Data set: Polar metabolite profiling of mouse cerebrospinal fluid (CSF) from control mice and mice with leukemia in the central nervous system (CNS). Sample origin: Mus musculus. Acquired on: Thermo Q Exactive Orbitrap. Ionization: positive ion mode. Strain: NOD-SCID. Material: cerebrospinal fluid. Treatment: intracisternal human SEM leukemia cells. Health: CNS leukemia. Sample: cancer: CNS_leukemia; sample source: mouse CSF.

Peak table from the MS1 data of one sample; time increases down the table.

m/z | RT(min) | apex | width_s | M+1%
279.070 | 12.11 | 1.7e5 | 14 | -
289.055 | 12.11 | 1.6e5 | 16 | -
504.097 | 12.11 | 1.6e5 | 24 | -
102.068 | 12.11 | 1.2e5 | 24 | -
226.070 | 12.11 | 1.1e5 | 35 | -
86.096 | 12.11 | 1.0e5 | 6 | -
136.061 | 12.11 | 1.0e5 | 18 | -
369.249 | 12.13 | 8.5e5 | 26 | 18
244.023 | 12.13 | 2.0e5 | 13 | -
369.081 | 12.13 | 1.8e5 | 8 | -
271.044 | 12.13 | 1.8e5 | 18 | -
333.055 | 12.13 | 1.7e5 | 11 | -
202.997 | 12.13 | 1.6e5 | 10 | -
261.060 | 12.13 | 1.5e5 | 13 | -
432.076 | 12.13 | 1.5e5 | 21 | -
317.048 | 12.13 | 1.4e5 | 16 | -
224.055 | 12.13 | 1.2e5 | 16 | -
285.071 | 12.13 | 1.0e5 | 18 | -
201.039 | 12.16 | 6.1e5 | 14 | -
414.005 | 12.16 | 5.7e5 | 8 | -
221.110 | 12.16 | 3.8e5 | 8 | -
280.066 | 12.16 | 3.5e5 | 16 | -
255.097 | 12.16 | 3.3e5 | 53 | -
312.970 | 12.16 | 2.1e5 | 10 | -
274.040 | 12.16 | 1.8e5 | 10 | -
207.057 | 12.16 | 1.6e5 | 97 | -
440.102 | 12.16 | 1.5e5 | 71 | -
210.061 | 12.16 | 1.4e5 | 6 | -
260.001 | 12.16 | 1.4e5 | 6 | -
379.086 | 12.16 | 1.2e5 | 16 | -
183.149 | 12.16 | 1.0e5 | 13 | -
191.139 | 12.19 | 1.5e6 | 18 | 10
256.030 | 12.19 | 1.4e6 | 14 | 10
353.997 | 12.19 | 4.8e5 | 11 | -
257.153 | 12.19 | 1.5e5 | 154 | -
494.112 | 12.19 | 1.3e5 | 37 | -
297.056 | 12.21 | 2.3e6 | 14 | 18
240.071 | 12.21 | 1.4e5 | 8 | -
446.091 | 12.21 | 1.4e5 | 65 | -
185.128 | 12.24 | 3.3e5 | 21 | -
179.128 | 12.24 | 2.6e5 | 11 | -
215.016 | 12.24 | 2.3e5 | 11 | -
379.133 | 12.24 | 1.7e5 | 16 | -
172.108 | 12.24 | 1.6e5 | 97 | -
218.149 | 12.24 | 1.5e5 | 24 | -
220.081 | 12.24 | 1.2e5 | 23 | -
116.070 | 12.27 | 6.7e5 | 19 | -
382.097 | 12.27 | 3.8e5 | 14 | -
268.102 | 12.27 | 2.7e5 | 16 | -
295.059 | 12.27 | 2.7e5 | 11 | -
462.086 | 12.27 | 1.8e5 | 52 | -
496.129 | 12.27 | 1.5e5 | 29 | -
470.113 | 12.27 | 1.4e5 | 23 | -
402.102 | 12.27 | 1.4e5 | 13 | -
371.060 | 12.27 | 1.3e5 | 65 | -
386.092 | 12.27 | 1.3e5 | 11 | -
180.065 | 12.27 | 1.3e5 | 103 | -
347.032 | 12.27 | 1.3e5 | 65 | -
308.060 | 12.27 | 1.2e5 | 35 | -
458.091 | 12.27 | 1.0e5 | 11 | -
368.081 | 12.30 | 4.3e5 | 26 | -
350.071 | 12.30 | 3.6e5 | 19 | -
474.099 | 12.30 | 2.0e5 | 11 | -
499.071 | 12.30 | 1.9e5 | 32 | -
115.086 | 12.30 | 1.7e5 | 18 | -
450.087 | 12.30 | 1.5e5 | 52 | -
152.082 | 12.30 | 1.3e5 | 154 | -
337.076 | 12.30 | 1.2e5 | 52 | -
417.064 | 12.30 | 1.2e5 | 31 | -
488.102 | 12.30 | 1.1e5 | 10 | -
451.071 | 12.30 | 1.1e5 | 6 | -
112.058 | 12.30 | 1.1e5 | 149 | -
181.990 | 12.30 | 1.0e5 | 117 | -
133.097 | 12.32 | 4.4e5 | 15 | -
627.199 | 12.32 | 1.4e5 | 6 | -
206.083 | 12.32 | 1.4e5 | 115 | -
476.102 | 12.32 | 1.2e5 | 58 | -
150.076 | 12.32 | 1.2e5 | 61 | -
192.065 | 12.32 | 1.1e5 | 107 | -
468.097 | 12.32 | 1.1e5 | 58 | -
357.249 | 12.35 | 4.3e5 | 26 | -
204.106 | 12.38 | 2.3e5 | 55 | -
428.082 | 12.38 | 1.3e5 | 34 | -
192.086 | 12.38 | 1.2e5 | 86 | -
134.081 | 12.38 | 9.4e4 | 279 | -
143.154 | 12.40 | 1.8e6 | 485 | -
189.134 | 12.40 | 3.6e5 | 18 | -
363.066 | 12.40 | 2.7e5 | 15 | -
131.081 | 12.40 | 2.4e5 | 42 | -
452.079 | 12.40 | 1.6e5 | 8 | -
390.064 | 12.40 | 1.2e5 | 39 | -
80.049 | 12.40 | 1.1e5 | 261 | -
212.086 | 12.40 | 1.1e5 | 26 | -
126.074 | 12.40 | 1.0e5 | 13 | -
139.018 | 12.43 | 1.1e6 | 23 | -
409.144 | 12.43 | 1.1e6 | 13 | 17
285.039 | 12.43 | 3.6e5 | 11 | -
331.076 | 12.43 | 2.4e5 | 15 | -
430.097 | 12.43 | 1.7e5 | 18 | -
269.061 | 12.46 | 9.1e5 | 15 | -
386.068 | 12.46 | 8.2e5 | 13 | -
206.066 | 12.46 | 4.9e5 | 13 | -
97.991 | 12.46 | 3.9e5 | 29 | -
180.044 | 12.46 | 3.3e5 | 15 | -
443.060 | 12.46 | 3.1e5 | 11 | -
427.082 | 12.46 | 2.5e5 | 13 | -
401.070 | 12.46 | 1.3e5 | 16 | -
372.112 | 12.46 | 1.2e5 | 10 | -
265.102 | 12.46 | 1.1e5 | 92 | -
257.112 | 12.48 | 2.6e5 | 131 | -
375.102 | 12.48 | 1.8e5 | 15 | -
384.076 | 12.48 | 1.6e5 | 35 | -
136.062 | 12.48 | 1.5e5 | 26 | -
262.055 | 12.48 | 1.4e5 | 31 | -
164.055 | 12.48 | 1.3e5 | 24 | -
145.069 | 12.48 | 1.2e5 | 97 | -
131.034 | 12.48 | 1.1e5 | 76 | -
157.170 | 12.48 | 1.1e5 | 100 | -
362.082 | 12.48 | 1.1e5 | 6 | -
377.070 | 12.48 | 1.1e5 | 15 | -
127.039 | 12.48 | 9.8e4 | 74 | -
241.059 | 12.48 | 9.6e4 | 32 | -
214.118 | 12.48 | 9.5e4 | 34 | -
434.139 | 12.51 | 1.7e6 | 15 | 19
368.118 | 12.51 | 2.6e5 | 27 | -
477.084 | 12.51 | 1.2e5 | 39 | -
416.129 | 12.51 | 1.1e5 | 10 | -
186.089 | 12.51 | 1.0e5 | 86 | -
291.042 | 12.51 | 9.5e4 | 8 | -
161.128 | 12.54 | 2.4e6 | 16 | 8
208.045 | 12.54 | 1.1e6 | 16 | -
451.166 | 12.54 | 2.5e5 | 16 | -
479.197 | 12.56 | 1.4e6 | 15 | 20
456.121 | 12.56 | 5.6e5 | 16 | 17
75.093 | 12.59 | 1.5e5 | 292 | -
492.193 | 12.59 | 1.4e5 | 11 | -
128.143 | 12.62 | 1.6e5 | 269 | -
259.092 | 12.62 | 1.0e5 | 10 | -
154.134 | 12.62 | 9.7e4 | 188 | -
354.102 | 12.64 | 4.1e5 | 15 | -
301.066 | 12.64 | 3.4e5 | 15 | -
321.128 | 12.64 | 2.7e5 | 49 | -
267.117 | 12.64 | 1.4e5 | 40 | -
423.123 | 12.64 | 1.3e5 | 11 | -
184.181 | 12.67 | 2.2e6 | 348 | -
309.044 | 12.67 | 3.9e5 | 10 | -
379.043 | 12.67 | 2.2e5 | 11 | -
208.060 | 12.67 | 1.2e5 | 97 | -
141.138 | 12.70 | 1.6e6 | 427 | 10
182.165 | 12.70 | 8.1e5 | 394 | 14
144.138 | 12.70 | 6.5e5 | 460 | -
266.113 | 12.70 | 3.5e5 | 58 | -
332.060 | 12.70 | 2.9e5 | 15 | -
331.026 | 12.70 | 1.5e5 | 15 | -
89.107 | 12.70 | 1.0e5 | 32 | -
138.066 | 12.70 | 9.8e4 | 18 | -
302.050 | 12.70 | 9.6e4 | 24 | -
480.097 | 12.73 | 4.0e5 | 19 | -
289.139 | 12.73 | 1.7e5 | 45 | -
402.087 | 12.78 | 1.3e5 | 16 | -
485.053 | 12.78 | 1.1e5 | 11 | -
216.106 | 12.78 | 1.0e5 | 47 | -
463.070 | 12.81 | 1.4e5 | 21 | -
284.060 | 12.83 | 1.8e5 | 78 | -
136.062 | 12.83 | 1.7e5 | 62 | -
395.092 | 12.83 | 9.9e4 | 13 | -
162.066 | 12.83 | 9.6e4 | 195 | -
364.123 | 12.86 | 1.9e5 | 15 | -
336.055 | 12.86 | 1.8e5 | 31 | -
376.048 | 12.86 | 1.5e5 | 29 | -
354.066 | 12.86 | 1.4e5 | 44 | -
434.127 | 12.86 | 9.8e4 | 10 | -
337.087 | 12.86 | 9.5e4 | 11 | -
158.137 | 12.86 | 9.5e4 | 13 | -
361.037 | 12.89 | 2.5e5 | 13 | -
404.118 | 12.89 | 1.1e5 | 21 | -
299.038 | 12.91 | 9.8e4 | 8 | -
384.113 | 12.94 | 7.2e5 | 13 | 14
339.055 | 12.94 | 6.8e5 | 13 | -
322.112 | 12.94 | 2.8e5 | 16 | -
185.184 | 12.94 | 2.5e5 | 340 | -
399.123 | 12.94 | 1.6e5 | 21 | -
207.124 | 12.94 | 1.1e5 | 166 | -
114.104 | 12.94 | 9.8e4 | 263 | -
422.128 | 12.94 | 9.8e4 | 21 | -
211.107 | 12.94 | 9.6e4 | 183 | -
178.050 | 12.94 | 9.6e4 | 101 | -
385.144 | 12.94 | 9.4e4 | 19 | -
318.081 | 12.97 | 7.6e5 | 13 | 13
277.055 | 12.97 | 2.6e5 | 13 | -
431.383 | 12.97 | 2.3e5 | 277 | -
453.086 | 12.97 | 1.6e5 | 23 | -
456.097 | 12.97 | 1.6e5 | 11 | -
420.113 | 12.97 | 1.5e5 | 24 | -
210.087 | 12.97 | 1.3e5 | 204 | -
340.064 | 12.97 | 1.3e5 | 11 | -
424.144 | 12.97 | 1.1e5 | 16 | -
205.060 | 12.97 | 1.1e5 | 170 | -
355.134 | 12.97 | 1.0e5 | 57 | -
350.107 | 13.00 | 9.4e4 | 31 | -
330.081 | 13.02 | 5.1e5 | 18 | -
260.171 | 13.02 | 1.8e5 | 18 | -
177.087 | 13.02 | 1.5e5 | 44 | -
356.118 | 13.02 | 1.3e5 | 6 | -
301.102 | 13.02 | 1.3e5 | 57 | -
192.076 | 13.02 | 1.2e5 | 152 | -
223.019 | 13.02 | 1.2e5 | 13 | -
292.102 | 13.02 | 1.0e5 | 18 | -
264.046 | 13.02 | 1.0e5 | 13 | -
210.196 | 13.05 | 4.8e5 | 432 | -
186.022 | 13.05 | 2.9e5 | 11 | -
204.032 | 13.05 | 2.4e5 | 15 | -
86.096 | 13.05 | 1.2e5 | 165 | -
279.118 | 13.05 | 1.1e5 | 58 | -
182.044 | 13.05 | 9.7e4 | 37 | -
212.212 | 13.08 | 5.6e5 | 461 | -
278.086 | 13.10 | 2.7e5 | 15 | -
189.087 | 13.13 | 1.2e6 | 34 | 7
408.113 | 13.13 | 3.8e5 | 13 | -
262.138 | 13.13 | 1.6e5 | 31 | -
380.081 | 13.13 | 1.2e5 | 21 | -
169.170 | 13.13 | 1.1e5 | 284 | -
313.033 | 13.13 | 1.1e5 | 10 | -
214.118 | 13.13 | 9.5e4 | 34 | -
363.055 | 13.16 | 2.4e5 | 18 | -
194.102 | 13.16 | 1.1e5 | 37 | -
147.107 | 13.18 | 9.8e4 | 11 | -
84.081 | 13.21 | 6.2e5 | 21 | -
126.128 | 13.21 | 2.0e5 | 343 | -
144.157 | 13.21 | 1.9e5 | 329 | -
90.094 | 13.21 | 1.7e5 | 26 | -
191.102 | 13.21 | 1.4e5 | 39 | -
358.200 | 13.21 | 1.3e5 | 18 | -
173.128 | 13.21 | 1.2e5 | 28 | -
148.110 | 13.21 | 1.1e5 | 15 | -
287.243 | 13.21 | 9.4e4 | 26 | -
270.148 | 13.24 | 5.8e5 | 23 | -
129.102 | 13.24 | 4.5e5 | 19 | -
154.123 | 13.24 | 3.8e5 | 16 | -
474.086 | 13.24 | 1.3e5 | 57 | -
164.082 | 13.24 | 1.2e5 | 273 | -
74.079 | 13.24 | 1.2e5 | 55 | -
309.044 | 13.27 | 1.5e5 | 23 | -
88.112 | 13.27 | 9.4e4 | 211 | -
136.100 | 13.29 | 1.6e5 | 16 | -
137.116 | 13.29 | 1.4e5 | 19 | -
123.084 | 13.29 | 1.1e5 | 36 | -
128.070 | 13.35 | 5.7e5 | 57 | -
187.180 | 13.35 | 2.1e5 | 331 | -
159.168 | 13.35 | 1.4e5 | 279 | -
163.071 | 13.37 | 1.4e6 | 62 | -
366.065 | 13.37 | 3.0e5 | 24 | -
147.055 | 13.37 | 1.1e5 | 282 | -
152.016 | 13.37 | 9.7e4 | 26 | -
708.509 | 13.37 | 9.4e4 | 131 | -
132.077 | 13.40 | 1.7e6 | 11 | -
249.107 | 13.40 | 1.0e6 | 11 | -
245.113 | 13.40 | 9.0e5 | 41 | 11
231.097 | 13.40 | 7.8e5 | 13 | -
263.123 | 13.40 | 2.8e5 | 31 | -
247.092 | 13.40 | 2.8e5 | 15 | -
309.128 | 13.40 | 2.6e5 | 16 | -
305.133 | 13.40 | 1.4e5 | 52 | -
277.102 | 13.40 | 1.2e5 | 10 | -
261.107 | 13.40 | 1.1e5 | 57 | -
291.118 | 13.40 | 1.1e5 | 11 | -
135.088 | 13.40 | 1.1e5 | 39 | -
217.081 | 13.40 | 9.9e4 | 52 | -
187.071 | 13.40 | 9.9e4 | 40 | -
216.086 | 13.40 | 9.6e4 | 136 | -
385.123 | 13.43 | 1.7e5 | 13 | -
275.123 | 13.43 | 1.1e5 | 37 | -
371.021 | 13.43 | 9.6e4 | 16 | -
413.154 | 13.45 | 4.2e5 | 15 | -
339.055 | 13.45 | 2.9e5 | 24 | -
392.081 | 13.45 | 1.8e5 | 16 | -
361.037 | 13.45 | 1.4e5 | 29 | -
510.108 | 13.45 | 9.9e4 | 31 | -
181.097 | 13.56 | 1.0e5 | 169 | -
185.117 | 13.62 | 2.3e5 | 15 | -
462.087 | 13.62 | 9.5e4 | 24 | -
158.092 | 13.64 | 4.8e5 | 21 | -
70.065 | 13.64 | 2.5e5 | 216 | -
407.092 | 13.64 | 2.2e5 | 15 | -
197.100 | 13.64 | 1.8e5 | 18 | -
175.180 | 13.64 | 1.2e5 | 18 | -
175.129 | 13.64 | 1.1e5 | 19 | -
199.143 | 13.64 | 1.0e5 | 18 | -
184.124 | 13.67 | 1.9e6 | 23 | -
176.116 | 13.67 | 6.2e5 | 21 | -
184.130 | 13.67 | 5.8e5 | 18 | -
140.126 | 13.67 | 3.9e5 | 471 | -
130.097 | 13.67 | 3.4e5 | 19 | -
185.136 | 13.67 | 3.0e5 | 19 | -
138.105 | 13.67 | 2.9e5 | 11 | -
167.103 | 13.67 | 2.8e5 | 19 | -
187.131 | 13.67 | 1.7e5 | 21 | -
109.076 | 13.67 | 1.7e5 | 318 | -
212.105 | 13.67 | 1.3e5 | 99 | -
110.071 | 13.67 | 9.7e4 | 154 | -
185.134 | 13.70 | 2.1e5 | 19 | -
322.076 | 13.72 | 5.0e5 | 13 | -
367.134 | 13.72 | 2.3e5 | 16 | -
344.058 | 13.72 | 1.5e5 | 15 | -
260.123 | 13.72 | 1.5e5 | 41 | -
116.070 | 13.75 | 3.2e5 | 23 | -
175.111 | 13.75 | 2.9e5 | 23 | -
207.109 | 13.75 | 1.6e5 | 19 | -
194.092 | 13.75 | 1.4e5 | 131 | -
207.076 | 13.75 | 1.3e5 | 65 | -
178.061 | 13.75 | 1.1e5 | 253 | -
445.977 | 13.75 | 1.1e5 | 231 | -
122.084 | 13.78 | 2.3e5 | 21 | -
248.123 | 13.78 | 1.2e5 | 86 | -
161.092 | 13.97 | 2.4e5 | 136 | -
202.118 | 13.97 | 2.2e5 | 160 | -
279.118 | 13.97 | 1.4e5 | 36 | -
260.171 | 13.97 | 1.2e5 | 31 | -
208.118 | 13.97 | 1.1e5 | 18 | -
203.223 | 14.00 | 2.1e5 | 13 | -
128.953 | 14.02 | 1.0e6 | 15 | -
187.107 | 14.02 | 1.3e5 | 110 | -
189.134 | 14.08 | 3.0e5 | 23 | -
127.123 | 14.08 | 9.7e4 | 219 | -
146.092 | 14.13 | 2.0e5 | 50 | -
83.060 | 14.16 | 2.3e6 | 104 | -
126.055 | 14.16 | 1.2e6 | 41 | -
317.060 | 14.24 | 1.2e5 | 18 | -
205.082 | 14.32 | 7.6e5 | 26 | 8
425.067 | 14.32 | 1.2e5 | 15 | -
136.087 | 14.32 | 9.7e4 | 177 | -
137.107 | 14.32 | 9.6e4 | 184 | -
362.071 | 14.35 | 1.2e5 | 13 | -
153.113 | 14.43 | 1.3e5 | 85 | -
366.065 | 14.43 | 9.7e4 | 21 | -
165.068 | 14.56 | 1.1e5 | 193 | -
221.113 | 14.59 | 2.2e5 | 39 | -
119.081 | 14.78 | 8.2e5 | 62 | -
74.113 | 14.78 | 1.2e5 | 102 | -
122.081 | 14.81 | 1.7e6 | 54 | -
87.092 | 14.81 | 1.6e6 | 345 | -
157.133 | 14.81 | 1.1e6 | 346 | 11
144.065 | 14.81 | 8.9e5 | 127 | -
436.341 | 14.81 | 6.0e5 | 292 | -
202.180 | 14.81 | 5.1e5 | 393 | -
156.149 | 14.81 | 4.1e5 | 327 | -
125.107 | 14.81 | 2.3e5 | 360 | -
237.196 | 14.81 | 1.6e5 | 177 | -
89.079 | 14.81 | 1.5e5 | 297 | -
313.175 | 14.81 | 1.4e5 | 287 | -
141.113 | 14.81 | 1.3e5 | 261 | -
134.117 | 14.81 | 1.1e5 | 270 | -
116.045 | 14.81 | 9.6e4 | 31 | -
159.149 | 14.84 | 1.8e6 | 340 | -
284.196 | 14.84 | 1.6e6 | 302 | 17
158.165 | 14.84 | 1.4e6 | 305 | -
96.081 | 14.84 | 5.4e5 | 396 | -
145.170 | 14.84 | 4.1e5 | 292 | -
117.138 | 14.84 | 3.7e5 | 289 | -
241.154 | 14.84 | 2.6e5 | 300 | -
185.165 | 14.84 | 2.4e5 | 342 | -
142.122 | 14.84 | 2.1e5 | 244 | -
257.153 | 14.84 | 1.9e5 | 138 | -
124.112 | 14.84 | 1.9e5 | 308 | -
286.116 | 14.84 | 1.8e5 | 177 | -
358.233 | 14.84 | 1.7e5 | 216 | -
207.076 | 14.84 | 1.4e5 | 29 | -
213.094 | 14.84 | 1.1e5 | 185 | -
340.267 | 14.84 | 1.0e5 | 72 | -
150.076 | 14.84 | 9.8e4 | 37 | -
155.118 | 14.84 | 9.6e4 | 265 | -
196.006 | 14.84 | 9.4e4 | 192 | -
255.074 | 14.84 | 9.4e4 | 153 | -
212.104 | 14.86 | 1.7e5 | 187 | -
212.105 | 14.86 | 1.7e5 | 49 | -
74.079 | 14.86 | 1.1e5 | 189 | -
172.116 | 14.89 | 3.0e5 | 399 | -
428.274 | 15.08 | 6.1e5 | 305 | -
191.164 | 15.08 | 2.2e5 | 345 | -
212.164 | 15.08 | 1.1e5 | 88 | -
276.195 | 15.11 | 6.9e5 | 284 | -
116.107 | 15.11 | 6.2e5 | 420 | -
267.118 | 15.11 | 1.2e5 | 36 | -
126.055 | 15.13 | 1.1e6 | 50 | -
228.195 | 15.13 | 5.0e5 | 461 | -
273.253 | 15.13 | 1.8e5 | 133 | -
155.106 | 15.13 | 1.8e5 | 337 | -
214.099 | 15.19 | 1.8e5 | 334 | -
132.077 | 15.21 | 6.6e5 | 7 | -
186.123 | 15.21 | 2.3e5 | 351 | -
203.223 | 15.21 | 2.2e5 | 10 | -
212.084 | 15.21 | 1.6e5 | 150 | -
263.123 | 15.21 | 1.2e5 | 8 | -
247.092 | 15.21 | 1.2e5 | 11 | -
161.165 | 15.21 | 9.9e4 | 180 | -
230.113 | 15.21 | 9.6e4 | 7 | -
134.092 | 15.21 | 9.4e4 | 29 | -
207.097 | 15.24 | 1.3e6 | 28 | 9
189.087 | 15.24 | 4.8e5 | 31 | -
249.108 | 15.24 | 3.5e5 | 10 | -
